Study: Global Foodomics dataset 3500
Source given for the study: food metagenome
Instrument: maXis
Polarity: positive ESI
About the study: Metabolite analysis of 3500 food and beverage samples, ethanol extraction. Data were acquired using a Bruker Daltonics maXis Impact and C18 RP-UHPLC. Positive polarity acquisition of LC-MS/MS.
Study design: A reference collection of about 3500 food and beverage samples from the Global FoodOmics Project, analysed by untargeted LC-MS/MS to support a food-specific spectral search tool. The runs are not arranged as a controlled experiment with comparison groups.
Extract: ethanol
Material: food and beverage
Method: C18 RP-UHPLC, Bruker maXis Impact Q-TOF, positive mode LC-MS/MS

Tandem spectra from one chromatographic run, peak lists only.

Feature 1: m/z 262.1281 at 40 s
abundant: [114.0081,126.0065,140.0050,190.9870,208.9979]
less abundant: [86.0970,91.0063,100.0115,105.0032,117.0026,119.0002,127.0156,128.0210,128.1093,131.0031,144.9787,145.0199,147.0149,148.0597,148.9764,149.0107,154.0212,158.9968,163.0081,168.0180,172.9759,177.0068,182.0369,188.1258,191.0208,195.0168,216.1240,219.0193,227.0085,237.0253]
low abundance: [110.9745]

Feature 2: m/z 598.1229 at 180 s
abundant: [127.0381,139.0382,163.0406,257.0461,311.0522,313.0705,375.0375,449.0836,483.0628]
less abundant: [123.0454,179.0323,245.1854,247.0620,271.0588,287.0565,323.0507,339.0208,347.0420,357.0277,409.0818,431.0744,465.0574]

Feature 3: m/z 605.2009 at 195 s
abundant: [161.0592,193.0862,251.0694]
less abundant: [122.0264,130.0510,133.0630,162.0635,194.0904,234.0429,252.0722,291.0388,437.1446,443.1489]
low abundance: [249.0292]

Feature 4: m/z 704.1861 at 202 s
abundant: [153.0177,195.0108,284.0578,321.0428,347.0609,410.0904,411.0920]
less abundant: [179.0145,179.0327,197.0288,221.0266,238.0543,249.0217,267.0325,285.0599,322.0482,348.0627,375.0518,393.0635,412.0913,452.0985,518.1130]
low abundance: [97.0260,127.0377,154.0231,196.0130,242.0437,279.0325,349.0564,376.0577,488.1040,489.1052,537.1262,554.1354,572.1483,644.0065]

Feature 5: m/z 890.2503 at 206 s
abundant: [347.0591,467.1127,521.1227,596.1539,597.1596]
less abundant: [153.0184,179.0170,221.0255,321.0427,323.0702,324.0534,341.0795,375.0537,395.0886,468.1153,469.1099,470.1253,522.1260,598.1572,758.2118,890.2508]
low abundance: [127.0392,130.0493,197.0265,249.0246,325.0613,326.0541,348.0606,407.0877,425.0970,450.0861,533.1237,638.1650,639.1730,722.1950,740.1964]

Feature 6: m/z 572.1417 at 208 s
abundant: [153.0186,347.0575]
less abundant: [155.0220,179.0171,195.0129,197.0234,221.0280,230.1378,238.0539,249.0223,267.0294,284.0600,321.0415,375.0569,410.0921]
low abundance: [154.0237,193.0522,207.0122,322.0469]

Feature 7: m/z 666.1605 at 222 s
abundant: [130.0506,163.0389,237.0231,375.0851]
less abundant: [164.0397,209.0250,255.0294,272.0567,358.0597,376.0868,383.0887,384.0912,429.0987,504.1292,537.1161,591.1323]
low abundance: [430.0969,462.0843,479.1770,666.1617]

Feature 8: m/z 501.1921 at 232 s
abundant: [145.0272,177.0554,234.1127,322.2160,498.2618,499.2634]
less abundant: [122.0259,133.0643,149.0579,178.0572,191.1441,235.1143,251.0693,305.1851,323.2133]
low abundance: [129.1418,133.1029,146.0346,146.1648,147.1103,149.1343,163.1118,207.1387,216.1211,248.1251,251.1374,306.1877]

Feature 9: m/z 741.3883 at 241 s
abundant: [741.3862]
less abundant: [283.0631,301.0793]

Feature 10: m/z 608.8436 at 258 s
abundant: [133.0857,349.1856,393.2059]

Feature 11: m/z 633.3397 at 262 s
abundant: [633.3385]
less abundant: [89.0607,111.0451,133.0853,630.3305,630.8356]
low abundance: [481.2624,631.3289]

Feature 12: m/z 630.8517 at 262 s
abundant: [133.0860,373.1796]

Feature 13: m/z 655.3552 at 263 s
abundant: [652.3432,655.3514]
less abundant: [133.0874,652.8450]
low abundance: [89.0596,653.3417]

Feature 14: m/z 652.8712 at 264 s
abundant: [133.0846,481.2675,622.0303]

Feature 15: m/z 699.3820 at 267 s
abundant: [696.3675,699.3767]
less abundant: [89.0607,696.8705,697.3657]
low abundance: [133.0867,525.2865]

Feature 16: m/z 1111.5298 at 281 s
abundant: [1111.5275]
less abundant: [307.1056,435.3203,454.3427]
low abundance: [163.0611,271.0809,436.3200,453.3394,491.1324,492.1298]

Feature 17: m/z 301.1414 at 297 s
abundant: [153.0174,177.0547]
less abundant: [117.0335,137.0611,145.0281,149.0597,163.0357,178.0572]
low abundance: [162.0315]

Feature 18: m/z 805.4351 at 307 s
abundant: [805.4355]
low abundance: [435.3221]

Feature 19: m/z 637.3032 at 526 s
abundant: [337.0254,393.0877,525.1833,581.2436,582.2460,637.3038]
less abundant: [147.1161,239.0466,469.1198,526.1759,583.2499]

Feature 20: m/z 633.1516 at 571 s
abundant: [633.1511]
less abundant: [223.0648,224.0641,225.0585,285.0118,287.0057,299.0617,300.0646,301.0604,355.0711,356.0703,357.0688,358.0690,361.0260,373.0976]
low abundance: [149.0437,167.0534,226.0457,227.0394,281.0498,283.0479,286.0088,297.0844,302.0668,359.0306,360.0293,371.1011,372.1043,374.0972,375.0939,429.0897,430.0967,431.0857]

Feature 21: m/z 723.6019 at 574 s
abundant: [723.6014]

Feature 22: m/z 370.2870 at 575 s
abundant: [352.2763,352.7771,368.4254]
less abundant: [212.1467,247.1527,324.2451,353.2837,361.2832,361.7808]
low abundance: [324.3312,353.7814]

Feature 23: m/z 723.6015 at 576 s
abundant: [723.6014]

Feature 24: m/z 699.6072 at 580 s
abundant: [384.3269,385.3297,400.3206,401.3540,417.3474,681.5925]
less abundant: [105.0718,122.0965,355.3025,402.3616,418.3531,665.5992,682.5939,683.5942]
low abundance: [386.3314,666.6064,681.5304]

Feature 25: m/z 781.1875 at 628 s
abundant: [781.1862]
less abundant: [223.0636,299.0609,355.0689,356.0735,357.0692]
low abundance: [73.0473,224.0647,225.0447,281.0485,285.0099,287.0068,288.0082,297.0843,300.0602,301.0598,358.0663,359.0323,359.0720,360.0298,361.0270,371.0986,372.1024,373.1053,429.0871,431.0834]

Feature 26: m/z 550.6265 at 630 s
abundant: [550.6300]
low abundance: [298.3494]

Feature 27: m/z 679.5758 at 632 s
abundant: [679.5760]
low abundance: [677.5600]

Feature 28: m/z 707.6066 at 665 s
abundant: [707.6062]
low abundance: [190.9012,705.5914]

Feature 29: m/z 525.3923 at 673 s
abundant: [522.5980,523.5987,525.3923]
less abundant: [190.9023,523.4348]
low abundance: [223.0979]

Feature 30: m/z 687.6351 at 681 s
abundant: [685.4385,687.6379]
low abundance: [190.9017]

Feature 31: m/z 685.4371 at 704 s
abundant: [685.4373]
low abundance: [215.9993]

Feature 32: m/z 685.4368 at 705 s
abundant: [685.4366]
low abundance: [683.4277]

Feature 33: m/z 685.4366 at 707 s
abundant: [685.4367]

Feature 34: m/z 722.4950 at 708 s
abundant: [685.4366,686.4407]
less abundant: [495.2658,551.3298,607.3921,663.4538]
low abundance: [496.2697,552.3358,608.3942,664.4556]

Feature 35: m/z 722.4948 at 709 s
abundant: [685.4371,686.4393]
less abundant: [495.2620,551.3309,607.3936,663.4537]
low abundance: [439.2040,496.2682,552.3322,608.3964,664.4617]

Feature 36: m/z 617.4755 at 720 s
abundant: [559.5191,560.5201]
less abundant: [561.5276,615.5812]
low abundance: [173.9897,393.9700,455.9865,477.9865,540.0064,558.0176,615.3714]

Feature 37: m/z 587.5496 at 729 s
abundant: [587.5501]
less abundant: [585.5377]

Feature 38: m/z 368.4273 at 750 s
abundant: [368.4261]
less abundant: [87.9772,173.9896,195.9733]
low abundance: [152.9645]

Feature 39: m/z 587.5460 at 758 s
abundant: [585.5337,587.5490]
less abundant: [237.9813]
low abundance: [238.9780]

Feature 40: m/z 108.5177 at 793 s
abundant: [57.9373,88.0047,97.0095,101.9493,102.9563,106.0151]
less abundant: [92.9484,99.9483]
